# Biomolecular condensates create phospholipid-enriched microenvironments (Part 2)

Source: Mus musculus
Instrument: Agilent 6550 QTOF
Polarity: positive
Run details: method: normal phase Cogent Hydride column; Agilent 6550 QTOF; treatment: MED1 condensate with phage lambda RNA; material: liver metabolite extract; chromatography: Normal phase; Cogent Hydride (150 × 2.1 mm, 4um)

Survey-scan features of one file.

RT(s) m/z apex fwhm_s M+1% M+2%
1471 293.1 8.7e6 43 - -
1489 235.1 2.1e5 68 - -
1504 293.1 1.1e7 102 11 -
1515 295.1 2.1e5 124 - -
1533 317.1 3.5e4 47 - -
1537 316.1 1.7e5 46 - -
1540 317.1 3.7e4 4 - -
1545 317.1 4.0e4 5 - -
1546 314.1 8.2e4 198 - -
1547 329.1 4.5e5 105 13 -
1557 316.1 2.2e5 45 - -
1568 317.1 4.5e4 28 - -
1573 315.1 2.1e6 70 - -
1583 171.1 4.7e4 162 - -
1586 117.1 3.8e4 6 - -
1591 170.1 2.1e6 8 8 1
1591 111.1 1.1e5 6 6 11
1591 198.2 5.2e4 8 11 5
1592 208.1 2.5e5 4 4 5
1592 265.2 1.1e5 6 11 -
1592 184.1 7.2e4 5 11 -
1592 156.1 5.2e4 6 13 7
1592 147.1 5.1e4 8 - -
1592 265.1 5.0e4 5 23 -
1593 104.1 2.1e6 4 5 -
1593 136.9 5.2e5 5 4 18
1593 234.9 3.2e5 4 2 25
1593 332.9 3.0e5 3 6 29
1593 134.1 2.6e5 4 - -
1593 39.0 1.8e5 5 - -
1593 369.0 1.4e5 11 14 14
1593 236.2 9.9e4 4 - -
1593 407.0 7.9e4 6 12 20
1593 528.8 7.6e4 3 - -
1593 178.1 6.6e4 4 17 5
1593 626.8 6.5e4 3 - -
1593 430.9 5.2e4 4 - -
1593 102.1 4.6e4 4 - -
1593 444.9 4.4e4 5 12 -
1593 155.1 3.6e4 4 19 21
